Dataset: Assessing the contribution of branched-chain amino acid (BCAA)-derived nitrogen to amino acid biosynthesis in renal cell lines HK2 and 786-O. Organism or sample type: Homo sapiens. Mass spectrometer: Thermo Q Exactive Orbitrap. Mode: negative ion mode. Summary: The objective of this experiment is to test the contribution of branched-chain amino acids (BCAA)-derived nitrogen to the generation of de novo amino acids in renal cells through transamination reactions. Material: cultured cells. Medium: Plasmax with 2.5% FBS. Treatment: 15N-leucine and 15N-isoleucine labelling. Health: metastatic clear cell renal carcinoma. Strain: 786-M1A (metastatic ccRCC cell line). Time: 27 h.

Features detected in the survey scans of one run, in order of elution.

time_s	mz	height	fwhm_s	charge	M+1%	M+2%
667	105.936	7.0e5	73	-	-	-
667	235.953	5.8e5	33	-	-	-
667	217.007	1.5e5	16	-	-	-
667	488.160	6.1e4	11	-	-	-
667	172.949	5.5e4	8	-	-	-
667	278.000	5.4e4	14	-	-	-
669	252.883	2.3e5	28	-	-	-
669	254.881	2.0e5	28	-	-	-
669	104.035	1.7e5	25	-	-	-
669	231.023	1.4e5	15	-	-	-
669	219.186	8.5e4	23	-	-	-
669	273.991	7.8e4	16	-	-	-
669	330.861	7.5e4	23	-	-	-
669	299.968	5.6e4	11	-	-	-
670	94.993	1.3e5	10	-	-	-
670	343.090	1.1e5	11	-	-	-
670	341.108	8.1e4	19	-	-	-
670	244.170	5.5e4	8	-	-	-
671	343.124	7.2e4	11	-	-	-
671	264.160	6.7e4	33	-	-	-
672	144.975	3.8e5	20	-	-	-
672	404.104	2.1e5	16	1	18	-
672	145.061	1.1e5	35	-	-	-
672	274.880	7.2e4	25	-	-	-
672	406.119	5.3e4	8	-	-	-
672	198.864	5.0e4	26	-	-	-
674	154.027	3.4e5	19	-	-	-
674	164.035	2.5e5	54	-	-	-
674	140.919	1.2e5	28	-	-	-
675	173.957	8.9e5	26	1	17	-
675	182.058	6.9e5	24	1	7	-
675	76.970	3.8e5	44	-	-	-
675	233.923	2.7e5	25	1	13	-
675	155.946	1.8e5	49	-	-	-
675	234.921	1.7e5	25	-	-	-
675	118.051	1.1e5	50	-	-	-
675	78.959	1.1e5	13	-	-	-
675	154.036	1.0e5	54	-	-	-
675	122.985	9.7e4	26	-	-	-
675	223.133	9.1e4	79	-	-	-
675	236.952	6.2e4	29	-	-	-
675	168.042	6.0e4	18	-	-	-
675	311.901	5.4e4	18	-	-	-
676	174.954	6.1e5	24	-	-	-
676	95.980	4.9e5	116	-	-	-
676	154.062	3.2e5	41	-	-	-
676	292.891	1.3e5	25	-	-	-
676	152.011	1.0e5	18	-	-	-
677	334.125	4.5e5	10	1	12	-
677	80.917	2.0e5	29	-	-	-
677	157.050	8.8e4	61	-	-	-
677	94.983	7.6e4	44	-	-	-
677	172.965	6.5e4	20	-	-	-
679	310.901	2.5e5	24	-	-	-
679	300.048	1.3e5	20	-	-	-
679	258.920	6.3e4	34	-	-	-
679	312.913	6.2e4	20	-	-	-
680	146.965	4.5e5	19	-	-	-
680	103.003	1.2e5	44	-	-	-
680	245.062	8.0e4	19	-	-	-
680	101.981	5.1e4	19	-	-	-
680	228.064	5.1e4	15	-	-	-
681	129.092	5.7e5	21	-	-	-
681	334.895	1.1e5	21	-	-	-
681	332.858	8.4e4	23	-	-	-
681	314.930	8.0e4	30	-	-	-
681	206.949	7.0e4	19	-	-	-
681	394.850	5.8e4	13	-	-	-
681	277.143	5.5e4	38	-	-	-
681	391.907	5.1e4	21	-	-	-
682	171.006	4.6e5	14	-	-	-
682	253.049	1.3e5	14	-	-	-
682	142.917	1.2e5	26	-	-	-
682	328.878	1.0e5	20	-	-	-
682	229.082	5.3e4	14	-	-	-
684	193.035	8.4e5	20	1	8	-
684	400.867	8.0e4	20	-	-	-
684	176.817	7.8e4	25	-	-	-
684	94.977	6.7e4	16	-	-	-
684	130.087	6.3e4	77	-	-	-
685	125.900	4.0e5	24	-	-	-
685	78.919	1.9e5	28	-	-	-
685	132.867	1.8e5	6	-	-	-
685	198.954	1.5e5	76	-	-	-
685	178.815	1.2e5	26	-	-	-
685	294.903	1.0e5	26	-	-	-
685	240.143	1.0e5	56	-	-	-
685	134.864	1.0e5	8	-	-	-
685	210.931	9.8e4	9	-	-	-
685	134.894	9.2e4	5	-	-	-
685	155.071	6.4e4	46	-	-	-
685	288.908	5.5e4	18	-	-	-
685	276.931	5.0e4	21	-	-	-
686	107.934	3.2e5	48	-	-	-
686	103.040	2.7e5	14	-	-	-
686	163.061	1.2e5	68	-	-	-
686	131.035	9.3e4	36	-	-	-
686	262.144	7.6e4	54	-	-	-
686	180.812	6.0e4	21	-	-	-
686	149.045	5.0e4	30	-	-	-
687	145.008	1.8e5	15	-	-	-
687	227.936	1.8e5	10	-	-	-
687	239.016	1.3e5	16	-	-	-
687	280.103	1.1e5	13	-	-	-
687	145.031	1.1e5	13	-	-	-
687	396.956	1.1e5	11	-	-	-
687	144.997	8.8e4	10	-	-	-
687	249.170	8.7e4	67	-	-	-
687	229.991	6.0e4	10	-	-	-
687	260.128	5.8e4	25	-	-	-
687	318.978	5.7e4	11	-	-	-
689	99.008	5.4e5	8	-	-	-
689	159.066	1.0e5	69	-	-	-
689	144.030	7.0e4	16	-	-	-
690	258.037	2.4e5	10	-	-	-
690	239.129	5.3e4	28	-	-	-
691	487.099	3.3e5	13	1	24	-
691	114.056	2.5e5	33	-	-	-
691	96.009	2.4e5	403	-	-	-
691	166.996	2.3e5	11	-	-	-
691	241.030	1.7e5	10	-	-	-
691	344.975	1.5e5	15	-	-	-
691	94.993	1.5e5	21	-	-	-
691	113.024	1.1e5	25	-	-	-
691	171.040	9.8e4	13	-	-	-
691	205.052	6.4e4	15	-	-	-
691	97.029	6.2e4	29	-	-	-
691	137.024	5.7e4	6	-	-	-
691	110.975	5.3e4	10	-	-	-
692	258.981	5.8e5	19	1	9	97
692	129.092	5.7e5	24	-	-	-
692	134.047	5.0e5	30	1	4	-
692	278.980	4.6e5	14	1	12	-
692	201.037	4.3e5	15	-	-	-
692	169.098	2.9e5	49	1	15	-
692	125.024	2.6e5	13	-	-	-
692	225.061	2.3e5	13	-	-	-
692	239.076	1.7e5	13	-	-	-
692	203.067	9.9e4	14	-	-	-
692	259.021	9.9e4	13	-	-	-
692	257.033	9.2e4	19	-	-	-
692	156.066	8.8e4	63	-	-	-
692	366.108	8.2e4	6	-	-	-
692	473.238	7.9e4	10	-	-	-
692	143.034	7.8e4	24	-	-	-
692	93.019	7.7e4	43	-	-	-
692	136.991	7.7e4	6	-	-	-
692	191.055	5.5e4	25	-	-	-
692	223.045	5.3e4	13	-	-	-
692	111.008	5.1e4	15	-	-	-
692	266.998	5.0e4	13	-	-	-
694	168.990	8.6e5	13	-	-	-
694	429.057	4.7e5	10	1	14	-
694	125.900	4.2e5	11	-	-	-
694	293.175	3.9e5	67	1	23	-
694	221.011	2.9e5	16	-	-	-
694	367.104	2.2e5	10	-	-	-
694	239.022	2.0e5	18	-	-	-
694	263.038	1.6e5	13	-	-	-
694	141.019	1.6e5	15	-	-	-
694	245.027	9.9e4	11	-	-	-
694	177.040	8.6e4	16	-	-	-
694	86.024	8.2e4	67	-	-	-
694	265.147	7.4e4	20	-	-	-
694	285.019	6.4e4	10	-	-	-
694	307.001	6.3e4	9	-	-	-
694	99.081	5.9e4	10	-	-	-
695	417.187	3.9e5	14	1	21	-
695	235.013	1.7e5	13	-	-	-
695	349.161	1.7e5	14	-	-	-
695	179.030	1.7e5	8	-	-	-
695	87.008	1.7e5	16	-	-	-
695	316.999	1.3e5	16	-	-	-
695	346.055	1.2e5	20	-	-	-
695	159.029	1.0e5	19	-	-	-
695	219.048	9.2e4	15	-	-	-
695	124.007	8.6e4	13	-	-	-
695	179.043	8.3e4	13	-	-	-
695	179.070	7.1e4	9	-	-	-
695	190.972	5.8e4	9	-	-	-
695	179.035	5.6e4	10	-	-	-
696	283.029	1.8e5	13	-	-	-
696	361.006	9.0e4	9	-	-	-
696	120.045	7.2e4	58	-	-	-
696	238.108	7.0e4	46	-	-	-
696	244.118	5.5e4	15	-	-	-
696	324.944	5.1e4	9	-	-	-
697	188.092	1.9e5	21	-	-	-
697	78.959	1.6e5	15	-	-	-
697	246.967	1.0e5	10	-	-	-
697	644.020	9.5e4	11	1	48	-
697	628.553	9.2e4	8	-	-	-
697	219.186	7.1e4	13	-	-	-
697	201.016	6.3e4	10	-	-	-
697	201.076	5.4e4	18	-	-	-
699	121.029	8.1e5	34	-	-	-
699	650.037	3.1e5	13	1	36	-
699	411.089	1.3e5	13	-	-	-
699	192.017	1.1e5	10	-	-	-
699	650.536	7.9e4	8	-	-	-
